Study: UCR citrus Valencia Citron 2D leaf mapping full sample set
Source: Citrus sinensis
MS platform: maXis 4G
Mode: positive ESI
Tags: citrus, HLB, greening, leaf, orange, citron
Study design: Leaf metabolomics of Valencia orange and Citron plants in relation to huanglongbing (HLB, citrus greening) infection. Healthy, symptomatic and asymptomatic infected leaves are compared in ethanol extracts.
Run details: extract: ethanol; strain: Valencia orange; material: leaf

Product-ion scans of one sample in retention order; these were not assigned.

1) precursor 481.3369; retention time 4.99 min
m/z          rel_int
91.0557      0.150
115.0745     0.461
117.0914     1.000
175.1295     0.209
176.1418     0.184
233.1714     0.346
349.0208     0.167
419.9786     0.128
432.2817     0.137
456.1840     0.154

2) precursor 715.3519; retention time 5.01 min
m/z          rel_int
131.0789     0.081
227.0939     0.084
347.1320     0.077
387.2047     0.070
437.1241     0.123
474.1549     0.070
521.1682     0.088
553.2753     0.084
577.2281     0.095
715.3495     1.000

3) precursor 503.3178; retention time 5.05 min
m/z          rel_int
123.0788     0.081
251.1038     0.054
294.1240     0.066
302.1289     0.056
396.1685     0.062
398.9352     0.064
417.1782     0.066
460.1487     0.066
501.2654     0.071
503.3183     1.000

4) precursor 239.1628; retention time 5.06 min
m/z          rel_int
171.9545     0.143
177.0630     0.134
183.0981     1.000
187.1057     0.143
188.0865     0.143
197.1077     0.174
210.1447     0.143
223.1671     0.170
232.8446     0.214
239.1590     0.616

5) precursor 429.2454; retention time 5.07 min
m/z          rel_int
213.0042     0.110
223.1658     0.097
259.0678     0.103
262.9610     0.097
348.9735     0.083
349.9615     0.110
356.1685     0.090
395.4771     0.100
427.2639     0.127
429.2422     1.000

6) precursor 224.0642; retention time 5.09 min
m/z          rel_int
133.0111     0.289
149.0205     0.866
152.0274     0.371
167.0364     0.237
177.0573     0.670
191.0044     0.712
207.0335     0.681
208.0308     0.536
209.0116     1.000
224.0643     0.495

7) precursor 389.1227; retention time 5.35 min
m/z          rel_int
145.0273     0.418
273.1592     0.493
284.0708     0.627
288.0764     0.388
313.0739     0.940
331.0804     0.731
341.0706     0.358
342.0759     0.672
356.0884     1.000
373.0714     0.403

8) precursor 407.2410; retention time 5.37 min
m/z          rel_int
171.1260     0.102
216.9242     0.084
227.0437     0.074
233.0312     0.081
277.0785     0.088
330.0896     0.070
369.1873     0.070
375.0954     0.077
400.0657     0.102
407.2393     1.000

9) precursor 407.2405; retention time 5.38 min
m/z          rel_int
98.0692      0.022
171.0929     0.020
204.8820     0.021
250.3100     0.022
300.0994     0.019
307.1008     0.019
316.0037     0.021
330.0775     0.020
346.9347     0.022
407.2407     1.000

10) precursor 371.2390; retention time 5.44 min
m/z          rel_int
119.0820     0.042
173.0081     0.038
234.9921     0.042
236.1476     0.048
268.9416     0.039
303.1295     0.044
355.9368     0.054
357.9191     0.057
369.2248     0.201
371.2409     1.000

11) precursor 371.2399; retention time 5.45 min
m/z          rel_int
99.0803      0.032
101.0587     0.028
123.1179     0.039
160.1422     0.038
167.0023     0.031
250.9668     0.027
311.9443     0.027
345.0555     0.040
369.2266     0.048
371.2390     1.000

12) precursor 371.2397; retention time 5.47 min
m/z          rel_int
101.0597     0.038
102.0356     0.024
159.1159     0.025
162.0721     0.024
219.1841     0.030
250.8472     0.027
302.1815     0.030
313.0500     0.024
369.2283     0.063
371.2407     1.000

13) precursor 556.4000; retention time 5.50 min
m/z          rel_int
117.0917     0.576
175.1341     0.924
233.1699     1.000
266.1031     0.515
267.8929     0.348
271.1073     0.348
356.0496     0.348
389.9550     0.364
526.5158     0.364
556.3972     0.651

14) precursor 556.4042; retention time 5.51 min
m/z          rel_int
117.0908     1.000
118.0908     0.290
145.1039     0.252
176.1344     0.271
231.1652     0.243
248.9199     0.271
287.9842     0.252
334.0297     0.262
375.1721     0.252
556.4080     0.421

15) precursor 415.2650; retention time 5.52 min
m/z          rel_int
196.0013     0.099
213.0425     0.062
269.0653     0.059
278.1848     0.076
279.0440     0.066
298.1470     0.082
340.9934     0.076
347.2701     0.079
350.1553     0.089
415.2646     1.000

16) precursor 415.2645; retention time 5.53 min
m/z          rel_int
114.0990     0.063
220.0768     0.058
237.0599     0.085
270.8633     0.058
289.1404     0.063
307.9096     0.091
315.1371     0.069
319.2326     0.080
413.2581     0.052
415.2639     1.000

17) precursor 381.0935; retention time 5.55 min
m/z          rel_int
107.0844     0.114
134.1066     0.151
174.0557     0.137
229.0462     0.128
274.9989     0.100
314.1758     0.114
330.1300     0.128
335.0887     0.100
338.0244     0.132
381.0973     1.000

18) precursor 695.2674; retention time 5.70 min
m/z          rel_int
271.0479     0.045
290.0981     0.045
323.1456     1.000
324.1482     0.102
325.1402     0.056
365.0606     0.249
395.0766     0.056
395.1124     0.372
397.1231     0.080
691.4296     0.064

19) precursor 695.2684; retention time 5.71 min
m/z          rel_int
181.0537     0.094
323.1466     1.000
324.1417     0.141
335.0923     0.105
395.1042     0.156
396.1139     0.125
429.9393     0.102
475.0443     0.156
496.4710     0.113
693.2647     0.098

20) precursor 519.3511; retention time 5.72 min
m/z          rel_int
177.0987     0.022
324.9781     0.026
339.0078     0.028
356.1222     0.028
444.1411     0.021
498.4928     0.040
507.4893     0.021
517.2693     0.022
517.3398     0.115
519.3506     1.000

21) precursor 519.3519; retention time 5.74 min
m/z          rel_int
175.0196     0.021
332.1228     0.022
333.1479     0.022
374.1139     0.023
439.8965     0.021
491.8370     0.023
516.3978     0.023
517.2723     0.022
517.3316     0.103
519.3511     1.000

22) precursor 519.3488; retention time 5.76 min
m/z          rel_int
353.1744     0.046
393.0891     0.047
398.1949     0.051
418.8213     0.060
433.9430     0.047
498.4988     0.101
498.7373     0.051
499.2050     0.041
517.3251     0.064
519.3461     1.000

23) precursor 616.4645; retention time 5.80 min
m/z          rel_int
117.0893     0.798
175.1284     0.367
241.0746     0.293
247.1004     0.349
324.9373     0.303
469.0553     0.284
477.0780     0.303
599.4346     0.697
600.4544     0.560
616.4701     1.000

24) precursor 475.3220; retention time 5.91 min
m/z          rel_int
155.1030     0.076
189.0915     0.063
242.0769     0.063
245.9565     0.066
323.1501     0.061
349.0140     0.076
405.0343     0.068
415.1637     0.071
430.9731     0.082
475.3210     1.000

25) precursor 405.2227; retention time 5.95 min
m/z          rel_int
79.0524      0.113
192.1279     0.113
212.1330     0.089
224.0743     0.128
228.1109     0.144
347.0766     0.105
349.0547     0.086
366.9827     0.082
375.0702     0.163
405.2221     1.000

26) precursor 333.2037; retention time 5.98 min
m/z          rel_int
85.0266      0.113
91.0510      0.065
92.0498      0.075
195.0070     0.109
206.9369     0.099
218.9842     0.065
220.9136     0.055
235.1040     0.096
238.0405     0.075
333.2029     1.000

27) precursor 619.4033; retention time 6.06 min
m/z          rel_int
213.1127     0.016
257.1108     0.016
350.9692     0.013
358.1572     0.013
615.4871     0.015
616.2881     0.013
616.3718     0.016
617.2633     0.023
617.4160     0.013
619.4025     1.000

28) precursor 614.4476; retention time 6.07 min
m/z          rel_int
115.0757     0.623
141.0334     0.604
175.1339     1.000
190.0953     0.434
283.2067     0.510
313.0816     0.415
390.9596     0.377
487.1792     0.377
532.9477     0.472
558.2036     0.472

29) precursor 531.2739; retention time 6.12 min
m/z          rel_int
119.0847     1.000
120.0870     0.102
133.0651     0.162
135.0804     0.080
263.1286     0.103
264.1344     0.059
397.1997     0.067
531.2745     0.126

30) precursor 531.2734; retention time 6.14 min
m/z          rel_int
119.0839     1.000
120.0881     0.082
133.0592     0.125
215.0166     0.108
244.2534     0.079
263.1279     0.102
270.2546     0.085
434.1849     0.079
448.2376     0.092
529.2787     0.128

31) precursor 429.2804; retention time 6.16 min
m/z          rel_int
119.0834     0.211
126.0295     0.083
139.0703     0.094
167.1066     0.089
168.9232     0.060
222.9112     0.071
225.1469     0.206
240.2593     0.062
415.2076     0.076
429.2822     1.000

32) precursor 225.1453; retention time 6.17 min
m/z          rel_int
81.0301      0.916
93.0268      0.120
95.0822      0.124
126.0275     1.000
129.0425     0.128
137.0562     0.683
139.0697     0.405
144.0385     0.179
167.1017     0.175
189.1060     0.139

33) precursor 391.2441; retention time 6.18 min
m/z          rel_int
80.9464      0.064
138.0480     0.058
177.0557     0.054
302.0435     0.054
331.0838     0.054
341.0695     0.054
356.0868     0.089
359.0741     0.202
389.1211     0.320
391.2433     1.000

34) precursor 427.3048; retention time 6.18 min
m/z          rel_int
81.0301      0.306
122.0444     0.104
126.0277     0.678
137.0586     0.232
139.0703     0.213
145.0471     0.082
159.1372     0.096
167.1006     0.262
222.1465     0.109
225.1442     1.000

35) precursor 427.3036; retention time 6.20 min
m/z          rel_int
81.0291      0.363
126.0277     0.763
137.0583     0.363
138.0616     0.237
139.0722     0.544
149.0748     0.185
158.0756     0.117
167.1045     0.209
195.1019     0.129
225.1486     1.000

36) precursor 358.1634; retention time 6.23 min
m/z          rel_int
95.0838      0.078
135.0994     0.105
147.0311     0.075
208.0213     0.153
226.0619     0.085
228.0581     0.156
228.2746     0.105
237.0659     0.126
277.1330     0.088
358.1608     1.000

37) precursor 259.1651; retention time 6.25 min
m/z          rel_int
115.9948     0.099
117.0515     0.090
149.1302     0.131
190.9850     0.090
212.1566     0.131
218.0332     0.113
219.0250     0.077
250.9043     0.095
257.1663     0.144
259.1666     1.000

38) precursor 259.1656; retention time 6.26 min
m/z          rel_int
95.0821      0.083
131.9883     0.091
169.0356     0.109
169.0526     0.083
174.8995     0.076
184.0906     0.086
204.0345     0.073
210.8784     0.096
235.0860     0.076
259.1648     1.000

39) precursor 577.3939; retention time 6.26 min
m/z          rel_int
109.0251     0.038
175.1129     0.046
192.1413     0.030
217.1188     0.033
383.1096     0.032
437.1872     0.045
442.6631     0.039
467.7302     0.039
575.3779     0.141
577.3929     1.000

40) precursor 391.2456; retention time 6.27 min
m/z          rel_int
165.0551     0.132
223.0689     0.136
289.0575     0.094
301.0353     0.145
328.0800     0.094
331.0864     0.162
342.0614     0.098
389.1273     0.285
389.2620     0.115
391.2423     1.000

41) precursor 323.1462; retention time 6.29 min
m/z          rel_int
154.8980     0.039
221.9990     0.100
245.1881     0.075
263.1925     0.050
267.0942     0.064
272.0304     0.107
279.1809     0.053
305.2119     0.071
321.2419     0.085
323.1437     1.000

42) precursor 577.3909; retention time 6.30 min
m/z          rel_int
251.0613     0.043
255.1254     0.039
342.0474     0.039
345.1547     0.051
377.8265     0.039
439.2734     0.055
515.3324     0.043
563.3931     0.048
575.3713     0.090
577.3937     1.000

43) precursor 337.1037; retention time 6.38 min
m/z          rel_int
149.0554     0.097
202.1673     0.101
230.0407     0.101
250.1105     0.104
273.1884     0.107
293.0714     0.158
317.2160     0.111
323.1107     0.097
335.2201     0.138
337.1027     1.000

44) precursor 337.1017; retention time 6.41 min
m/z          rel_int
80.9403      0.072
202.1051     0.063
246.0102     0.063
283.0935     0.059
289.1093     0.063
298.0630     0.069
299.0546     0.059
308.0549     0.063
335.2151     0.176
337.1026     1.000

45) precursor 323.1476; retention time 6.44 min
m/z          rel_int
133.1003     0.081
180.9592     0.084
233.1211     0.075
237.1510     0.105
249.1543     0.078
283.0638     0.096
291.1282     0.096
291.2241     0.081
310.9991     0.090
323.1451     1.000

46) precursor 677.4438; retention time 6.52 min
m/z          rel_int
174.8826     0.062
271.1448     0.055
319.2165     0.047
391.1880     0.055
453.1990     0.049
522.2554     0.053
531.5615     0.051
653.0262     0.047
675.4268     0.193
677.4493     1.000

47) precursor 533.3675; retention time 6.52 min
m/z          rel_int
237.0065     0.080
318.8025     0.073
333.0659     0.077
364.0808     0.073
373.1491     0.139
408.9347     0.094
414.9682     0.112
499.6992     0.101
531.2908     0.122
533.3702     1.000

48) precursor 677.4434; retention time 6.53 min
m/z          rel_int
80.9459      0.027
165.0695     0.030
220.9498     0.042
327.1932     0.027
350.1797     0.025
420.9972     0.046
545.3688     0.026
633.1990     0.035
675.4266     0.057
677.4435     1.000

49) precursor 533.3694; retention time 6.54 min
m/z          rel_int
117.0932     0.153
145.1261     0.139
237.1418     0.105
301.0444     0.115
349.0831     0.115
467.5263     0.120
509.2088     0.105
531.2766     0.153
531.3252     0.120
533.3694     1.000

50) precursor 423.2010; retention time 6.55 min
m/z          rel_int
175.1346     0.119
185.0076     0.078
227.1767     0.078
271.9681     0.074
307.1382     0.115
334.9544     0.107
379.9499     0.111
412.7170     0.148
421.1475     0.074
423.1987     1.000

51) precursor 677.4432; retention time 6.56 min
m/z          rel_int
139.0773     0.031
184.1230     0.031
210.9527     0.038
303.1664     0.031
471.9793     0.029
517.3117     0.031
631.2479     0.028
643.3066     0.028
675.4388     0.052
677.4455     1.000

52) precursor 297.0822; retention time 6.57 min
m/z          rel_int
207.0327     0.284
225.0451     0.731
226.0495     0.426
265.0230     0.300
266.9982     0.705
281.0504     0.610
282.0544     0.284
283.0282     1.000
284.0356     0.316
297.0832     0.205

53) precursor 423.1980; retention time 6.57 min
m/z          rel_int
133.0855     0.087
154.9260     0.103
175.1488     0.079
201.0385     0.139
309.1270     0.115
329.2106     0.103
332.1743     0.143
337.9700     0.103
368.2170     0.119
423.2011     1.000

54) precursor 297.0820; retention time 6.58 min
m/z          rel_int
209.0097     0.173
225.0414     0.586
248.9840     0.212
265.0208     0.310
266.9977     0.932
268.0018     0.155
281.0530     0.711
282.0545     0.176
283.0298     1.000
284.0330     0.278

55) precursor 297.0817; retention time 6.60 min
m/z          rel_int
209.0085     0.115
225.0418     0.294
248.9871     0.143
265.0190     0.304
266.9981     0.539
267.9967     0.200
281.0483     0.667
282.0508     0.124
283.0313     1.000
297.0793     0.167

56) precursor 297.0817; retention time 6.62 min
m/z          rel_int
209.0110     0.153
225.0420     0.428
265.0177     0.362
266.9977     0.527
267.9979     0.151
281.0497     1.000
282.0477     0.202
283.0298     0.817
284.0309     0.184
297.0797     0.221

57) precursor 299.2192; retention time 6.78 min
m/z          rel_int
176.1203     0.087
181.1207     0.127
192.9975     0.123
225.0227     0.111
245.1186     0.083
248.9870     0.171
269.0035     0.127
281.0547     0.079
284.0304     0.115
299.2165     1.000

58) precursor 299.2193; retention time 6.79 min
m/z          rel_int
163.0569     0.083
195.1007     0.124
223.1004     0.128
225.0385     0.110
241.1447     0.092
247.0486     0.147
249.0963     0.106
266.9876     0.087
283.0470     0.115
299.2199     1.000

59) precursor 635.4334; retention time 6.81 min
m/z          rel_int
311.9510     0.047
341.1925     0.033
368.0294     0.038
391.0000     0.031
430.8002     0.040
565.2803     0.055
576.9951     0.037
621.2328     0.038
633.4146     0.059
635.4314     1.000

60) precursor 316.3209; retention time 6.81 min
m/z          rel_int
105.0337     0.054
106.0839     0.070
191.0065     0.076
223.0624     0.175
225.0424     0.259
227.0235     0.059
262.1601     0.070
298.3023     0.087
299.0584     0.085
316.3199     1.000
